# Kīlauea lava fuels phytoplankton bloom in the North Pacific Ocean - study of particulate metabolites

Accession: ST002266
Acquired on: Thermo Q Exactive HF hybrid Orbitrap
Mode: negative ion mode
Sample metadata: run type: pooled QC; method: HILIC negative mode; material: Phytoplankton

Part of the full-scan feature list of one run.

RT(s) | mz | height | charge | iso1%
732 | 117.018 | 6.1e4 | - | -
733 | 61.036 | 1.3e5 | - | -
733 | 89.023 | 1.3e5 | - | -
733 | 202.003 | 8.5e4 | - | -
733 | 208.941 | 5.0e4 | - | -
734 | 244.017 | 1.4e5 | - | -
734 | 228.070 | 1.1e5 | - | -
734 | 60.869 | 3.1e5 | - | -
734 | 194.996 | 1.2e5 | - | -
734 | 85.028 | 6.8e4 | - | -
735 | 61.010 | 1.2e5 | - | -
736 | 199.170 | 6.1e4 | - | -
737 | 114.935 | 2.9e5 | - | -
737 | 208.949 | 1.1e5 | - | -
737 | 162.976 | 9.7e4 | - | -
740 | 61.002 | 3.1e5 | - | -
740 | 61.027 | 2.1e5 | - | -
740 | 138.019 | 1.3e5 | - | -
740 | 103.039 | 6.6e4 | - | -
740 | 111.019 | 4.9e4 | - | -
741 | 61.017 | 1.1e5 | - | -
741 | 161.979 | 9.2e4 | - | -
741 | 560.876 | 8.1e4 | - | -
742 | 107.035 | 2.2e5 | - | -
743 | 91.029 | 1.2e5 | - | -
743 | 312.897 | 8.8e4 | - | -
743 | 348.881 | 8.1e4 | - | -
743 | 119.037 | 7.3e4 | - | -
744 | 110.984 | 9.7e4 | - | -
744 | 169.098 | 4.8e4 | - | -
745 | 133.017 | 8.8e4 | - | -
745 | 250.963 | 8.0e4 | - | -
745 | 118.040 | 6.1e4 | - | -
745 | 312.398 | 1.0e5 | - | -
745 | 101.023 | 7.4e4 | - | -
745 | 148.112 | 7.1e4 | - | -
746 | 389.127 | 1.6e5 | - | -
747 | 60.957 | 2.0e5 | - | -
747 | 157.000 | 1.2e5 | - | -
747 | 341.109 | 9.9e4 | - | -
747 | 230.955 | 8.8e4 | - | -
748 | 109.040 | 2.3e5 | - | -
748 | 375.119 | 2.1e5 | - | -
748 | 132.056 | 1.6e5 | - | -
748 | 399.155 | 6.3e4 | - | -
749 | 352.146 | 2.7e5 | - | -
750 | 60.869 | 2.8e5 | - | -
750 | 214.832 | 6.5e4 | - | -
750 | 76.997 | 6.3e4 | - | -
753 | 172.010 | 9.9e4 | - | -
753 | 223.798 | 5.8e4 | - | -
754 | 130.983 | 9.8e4 | - | -
754 | 138.019 | 9.0e4 | - | -
754 | 60.974 | 8.3e4 | - | -
754 | 264.943 | 6.8e4 | - | -
755 | 131.034 | 7.7e4 | - | -
755 | 170.996 | 7.3e4 | - | -
756 | 171.138 | 9.4e4 | - | -
756 | 85.028 | 6.9e4 | - | -
757 | 61.036 | 9.7e4 | - | -
757 | 76.997 | 8.3e4 | - | -
758 | 157.000 | 9.1e4 | - | -
759 | 141.001 | 1.5e5 | - | -
759 | 227.705 | 1.4e5 | - | -
760 | 115.039 | 1.1e5 | - | -
760 | 64.000 | 7.2e4 | - | -
761 | 60.974 | 1.1e5 | - | -
762 | 116.928 | 3.1e5 | - | -
762 | 127.896 | 1.6e5 | - | -
763 | 78.958 | 1.1e5 | - | -
763 | 120.954 | 9.4e4 | - | -
764 | 311.898 | 1.0e5 | - | -
764 | 162.976 | 9.4e4 | - | -
766 | 134.894 | 9.9e4 | - | -
766 | 108.936 | 8.4e4 | - | -
766 | 170.996 | 7.6e4 | - | -
766 | 78.966 | 6.2e4 | - | -
766 | 89.023 | 5.8e4 | - | -
767 | 207.953 | 6.1e4 | - | -
768 | 117.040 | 2.7e5 | - | -
768 | 256.236 | 8.4e4 | - | -
768 | 152.970 | 5.6e4 | - | -
769 | 61.027 | 1.5e5 | - | -
770 | 310.898 | 8.9e4 | - | -
771 | 214.081 | 2.4e5 | - | -
771 | 312.897 | 8.9e4 | - | -
772 | 64.000 | 1.3e5 | - | -
772 | 61.017 | 1.2e5 | - | -
772 | 61.009 | 1.1e5 | - | -
772 | 129.091 | 8.3e4 | - | -
772 | 161.979 | 8.0e4 | - | -
773 | 93.960 | 7.1e4 | - | -
774 | 60.967 | 1.4e5 | - | -
776 | 130.983 | 9.9e4 | - | -
776 | 175.031 | 9.1e4 | - | -
777 | 207.953 | 8.7e4 | - | -
778 | 134.960 | 2.7e5 | - | -
778 | 77.053 | 2.6e5 | - | -
779 | 60.957 | 1.8e5 | - | -
779 | 147.029 | 1.2e5 | - | -
